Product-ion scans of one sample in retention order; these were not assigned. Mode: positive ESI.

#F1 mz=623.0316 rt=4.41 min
dominant:
477.985; 540.004; 558.016; 623.032
intermediate:
331.944; 351.950; 393.964; 413.971; 415.967; 455.982; 475.990; 541.007
minor:
289.929; 457.979

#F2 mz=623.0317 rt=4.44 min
dominant:
477.985; 540.004; 558.015; 623.032
intermediate:
289.931; 331.943; 351.951; 393.963; 413.972; 415.967; 455.983; 457.979; 475.991; 541.008

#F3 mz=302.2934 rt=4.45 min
dominant:
302.294
intermediate:
84.932; 88.045; 106.060; 119.063; 131.063; 133.076; 145.076; 150.984; 159.093; 184.109; 250.921; 280.926; 284.279

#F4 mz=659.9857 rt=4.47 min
dominant:
149.073; 165.069; 203.124; 221.137; 286.178; 378.245; 565.351; 566.353; 657.417; 658.418
intermediate:
183.096; 197.113; 285.170; 377.238

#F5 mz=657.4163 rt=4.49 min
dominant:
221.137; 286.180; 565.351; 657.416
intermediate:
149.073; 163.091; 165.070; 197.114; 203.125; 285.172; 287.183; 377.240; 378.246; 566.355

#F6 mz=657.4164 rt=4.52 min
dominant:
149.073; 165.069; 203.125; 221.136; 286.181; 565.350; 657.415
intermediate:
145.078; 163.090; 171.096; 197.113; 285.172; 287.183; 378.246

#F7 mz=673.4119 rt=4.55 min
dominant:
165.070; 221.137; 673.411
intermediate:
109.075; 121.074; 145.079; 151.052; 157.080; 171.096; 203.125; 285.173; 286.181; 378.249; 581.344

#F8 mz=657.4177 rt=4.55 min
dominant:
221.137; 286.178; 565.353; 657.415
intermediate:
145.079; 149.073; 163.089; 165.071; 197.114; 203.126; 234.146; 287.183; 378.246; 566.352

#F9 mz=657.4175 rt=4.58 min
dominant:
149.072; 203.124; 221.136; 286.179; 565.353; 657.415
intermediate:
107.059; 137.072; 145.079; 151.052; 163.089; 165.071; 169.082; 207.123

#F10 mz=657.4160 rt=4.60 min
dominant:
149.073; 221.136; 286.179; 565.351; 657.416
intermediate:
121.076; 163.090; 165.070; 197.114; 203.125; 207.120; 285.172; 378.248; 566.354

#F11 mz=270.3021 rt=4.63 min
dominant:
186.202; 270.302
minor:
84.930; 85.071; 102.102; 160.904; 184.185; 185.189; 187.205; 188.902

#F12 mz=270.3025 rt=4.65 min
dominant:
186.203; 270.302
minor:
102.099; 160.902; 184.189; 187.206

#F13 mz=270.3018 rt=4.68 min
dominant:
186.203; 270.302
minor:
84.929; 97.963; 102.100; 114.103; 132.904; 135.986; 152.920; 158.167; 184.188; 187.206; 225.152; 226.236

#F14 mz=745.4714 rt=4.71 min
dominant:
75.012; 145.078; 157.079; 165.070; 203.124; 221.137; 222.142; 595.366; 653.404; 745.468
intermediate:
163.090; 197.117; 287.188; 654.409

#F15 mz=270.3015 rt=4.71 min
dominant:
186.202; 270.302
minor:
85.070; 102.101; 114.894; 130.976; 132.905; 133.944; 184.184; 187.204; 204.950; 224.924

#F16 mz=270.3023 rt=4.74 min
dominant:
186.203; 270.302
minor:
102.101; 134.901; 160.900; 184.186; 226.236

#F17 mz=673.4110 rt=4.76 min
dominant:
149.073; 165.069; 221.136; 673.410
intermediate:
121.075; 147.057; 151.053; 171.097; 197.112; 203.125; 207.116; 285.165; 286.178; 581.347

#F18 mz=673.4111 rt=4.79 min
dominant:
121.075; 145.078; 149.074; 165.070; 203.124; 221.136; 581.343; 673.408
intermediate:
119.059; 123.054; 171.095; 234.142; 281.139; 287.189

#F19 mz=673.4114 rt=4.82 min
dominant:
121.073; 149.074; 157.080; 165.070; 203.124; 221.136; 671.399; 673.411
intermediate:
133.077; 143.061; 207.121; 209.120; 286.180; 312.197

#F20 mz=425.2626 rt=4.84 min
dominant:
109.075
intermediate:
91.026; 105.043; 119.059; 121.040; 135.056; 143.064; 145.078; 159.057; 173.078; 175.093; 185.076; 188.900; 228.130

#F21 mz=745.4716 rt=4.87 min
dominant:
75.013; 163.091; 165.070; 197.114; 203.125; 209.115; 221.136; 595.370; 653.406; 654.413; 687.426; 745.470
intermediate:
157.081; 183.096

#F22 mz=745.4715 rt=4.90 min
dominant:
75.013; 165.070; 203.123; 221.137; 287.188; 653.406; 654.409; 687.428; 745.474
intermediate:
151.053; 159.094; 197.117; 489.285; 595.367

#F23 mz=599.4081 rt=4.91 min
dominant:
145.078; 157.080; 165.070; 171.096; 203.126; 221.139; 233.138; 507.344; 508.348; 599.409
intermediate:
121.077; 133.077; 183.096; 197.111

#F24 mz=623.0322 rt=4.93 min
dominant:
477.986; 540.004; 558.015; 623.032
intermediate:
289.930; 331.944; 351.951; 393.964; 413.971; 415.966; 455.982; 475.989; 541.007
minor:
457.979

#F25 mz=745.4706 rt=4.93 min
dominant:
75.014; 133.077; 145.078; 165.068; 203.125; 209.117; 221.136; 222.140; 595.366; 653.403; 654.410; 687.427; 745.472
intermediate:
129.031

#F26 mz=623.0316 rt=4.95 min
dominant:
477.985; 540.004; 558.015; 623.031
intermediate:
331.943; 351.951; 393.963; 413.970; 415.967; 455.983; 457.980; 475.989; 541.006
minor:
353.945

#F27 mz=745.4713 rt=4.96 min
dominant:
145.080; 151.054; 165.071; 171.097; 221.138; 653.405; 654.410; 745.471
intermediate:
119.061; 181.102; 222.142; 287.190; 595.362; 687.427

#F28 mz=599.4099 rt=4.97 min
dominant:
121.076; 151.053; 157.080; 165.069; 207.120; 209.113; 221.138; 233.137; 507.345; 508.347; 599.410
intermediate:
107.059; 167.086; 171.097

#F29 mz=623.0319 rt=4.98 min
dominant:
393.963; 477.985; 540.004; 558.014; 623.032
intermediate:
289.931; 331.944; 351.951; 413.971; 415.967; 455.982; 457.979; 475.989; 541.007

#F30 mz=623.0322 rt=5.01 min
dominant:
477.986; 540.004; 558.016; 623.031
intermediate:
289.930; 331.945; 351.952; 393.964; 413.971; 415.966; 455.984; 457.979; 475.989; 541.006

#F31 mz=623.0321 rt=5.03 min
dominant:
477.986; 540.004; 558.014; 623.031
intermediate:
289.931; 331.944; 351.950; 393.964; 413.971; 415.967; 455.981; 457.977; 475.990; 541.007

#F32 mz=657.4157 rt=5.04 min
dominant:
149.073; 165.070; 221.137; 655.400; 657.418
intermediate:
121.076; 145.079; 150.078; 159.096; 171.098; 203.126; 243.121; 286.181; 565.352

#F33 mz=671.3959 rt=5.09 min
dominant:
121.076; 165.072; 671.395
intermediate:
109.074; 145.077; 149.073; 171.095; 177.035; 203.126; 207.121; 221.136; 286.179; 359.177; 363.221

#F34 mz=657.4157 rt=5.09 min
dominant:
149.074; 165.071; 203.126; 221.135; 565.351; 657.416
intermediate:
150.078; 151.052; 159.094; 227.129; 229.105; 285.171; 286.177; 655.404

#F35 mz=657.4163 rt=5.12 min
dominant:
149.072; 657.416
intermediate:
121.074; 151.054; 161.071; 165.070; 197.115; 203.127; 207.101; 221.136; 285.171; 378.242; 565.350; 655.394

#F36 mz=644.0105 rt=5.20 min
dominant:
107.057; 121.077; 125.072; 145.078; 165.072; 203.124; 209.114; 211.092; 221.137; 298.180; 445.270; 553.351; 554.355; 644.015

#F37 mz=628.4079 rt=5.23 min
dominant:
149.073; 163.091; 165.070; 203.124; 221.135; 223.131; 249.145; 285.172; 286.184; 341.203; 535.340; 536.338; 625.039; 628.407

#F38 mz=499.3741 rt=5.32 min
dominant:
499.373
intermediate:
429.253
minor:
214.945; 232.912; 415.318; 420.218; 430.267

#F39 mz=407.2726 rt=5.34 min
dominant:
255.196; 273.207
intermediate:
109.075; 123.092; 131.062; 147.094; 149.074; 149.112; 151.090; 173.112; 199.130; 217.142; 274.210; 345.233

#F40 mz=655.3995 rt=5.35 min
dominant:
221.136; 563.333; 564.339; 655.402
intermediate:
121.074; 145.078; 149.073; 157.079; 163.089; 165.069; 203.124; 223.093; 357.196; 447.247

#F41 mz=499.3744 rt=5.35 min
dominant:
499.371
intermediate:
429.258
minor:
107.059; 119.058; 310.911

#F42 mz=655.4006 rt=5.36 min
dominant:
563.334; 564.337; 655.401
intermediate:
149.073; 151.054; 163.091; 165.069; 171.098; 203.123; 207.118; 209.114; 221.137; 357.193; 565.344

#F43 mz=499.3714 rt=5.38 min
dominant:
499.372
minor:
497.245

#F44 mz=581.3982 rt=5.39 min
dominant:
119.060; 143.062; 157.079; 165.070; 171.096; 173.112; 183.097; 197.113; 203.125; 221.136; 235.132; 489.334; 490.336; 581.397

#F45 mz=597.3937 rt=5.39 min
dominant:
165.070; 203.125; 221.136; 505.330; 506.332; 597.394
intermediate:
119.060; 121.074; 145.078; 157.080; 173.112; 181.100; 209.117; 233.115

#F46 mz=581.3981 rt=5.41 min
dominant:
119.060; 145.078; 151.053; 157.079; 165.070; 169.080; 171.096; 183.097; 203.125; 209.115; 221.136; 489.333; 490.335; 581.399

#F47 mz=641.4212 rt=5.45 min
dominant:
149.073; 157.079; 165.070; 171.096; 203.125; 215.126; 221.137; 549.355; 550.358; 641.420
intermediate:
145.078; 159.096; 197.114; 223.131

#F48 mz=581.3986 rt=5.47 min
dominant:
151.053; 157.079; 165.070; 171.096; 183.097; 197.112; 203.124; 207.120; 209.115; 221.136; 263.165; 489.332; 490.335; 581.399

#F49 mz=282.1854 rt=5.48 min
dominant:
145.077; 157.078; 183.097
intermediate:
105.041; 119.061; 131.062; 143.063; 155.062; 156.069; 167.063; 169.079; 171.095; 184.102; 195.096

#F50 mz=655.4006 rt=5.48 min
dominant:
655.399
intermediate:
149.074; 157.081; 165.068; 194.921; 221.137; 231.095; 241.104; 341.213; 383.214; 563.334
minor:
143.059; 269.177; 301.208

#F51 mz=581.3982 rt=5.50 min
dominant:
119.060; 137.072; 157.079; 165.070; 171.097; 197.114; 203.125; 207.120; 221.137; 223.132; 235.131; 489.333; 490.337; 581.399

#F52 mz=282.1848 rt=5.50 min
dominant:
143.062; 145.079; 157.079; 168.072; 183.097
intermediate:
119.060; 156.071; 158.085; 159.095; 169.080; 170.088; 171.097; 184.101; 198.121

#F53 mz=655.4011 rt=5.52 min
dominant:
109.001; 145.078; 147.057; 171.097; 173.076; 175.055; 189.108; 213.110; 231.121; 421.266; 481.289; 563.336; 564.337; 655.401

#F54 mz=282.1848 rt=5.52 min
dominant:
119.059; 143.062; 145.078; 156.072; 157.079; 171.097; 183.097; 184.103
intermediate:
155.064; 168.071; 169.079; 170.089; 181.082; 198.122

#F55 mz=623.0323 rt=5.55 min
dominant:
477.986; 540.004; 558.015; 623.032
intermediate:
331.944; 351.951; 393.964; 413.972; 415.967; 455.982; 475.990; 541.006
minor:
289.931; 457.977

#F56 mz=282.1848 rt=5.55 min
dominant:
119.060; 143.062; 145.077; 157.079; 183.097
intermediate:
105.043; 131.061; 155.063; 158.086; 159.093; 169.080; 171.095; 184.103; 209.114

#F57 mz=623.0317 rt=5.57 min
dominant:
477.985; 540.004; 558.016; 623.031
intermediate:
289.932; 331.943; 351.951; 393.963; 413.970; 415.967; 455.984; 475.989; 541.007
minor:
457.977

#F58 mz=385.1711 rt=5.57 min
dominant:
225.027; 385.170
intermediate:
185.008; 223.047; 299.048
minor:
105.042; 149.023; 167.033; 170.989; 171.993; 187.002; 207.011; 227.003; 281.036

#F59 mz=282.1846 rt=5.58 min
dominant:
131.061; 143.062; 155.063; 156.070; 157.079; 158.086; 169.080; 183.098; 184.102; 198.123
intermediate:
105.042; 119.059; 135.058; 209.118

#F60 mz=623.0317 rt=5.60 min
dominant:
393.963; 475.989; 477.985; 540.003; 558.015; 623.032
intermediate:
289.930; 331.944; 351.952; 413.970; 415.965; 455.982; 457.978; 541.005

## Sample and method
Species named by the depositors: Rivulariaceae
Acquired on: maXis
This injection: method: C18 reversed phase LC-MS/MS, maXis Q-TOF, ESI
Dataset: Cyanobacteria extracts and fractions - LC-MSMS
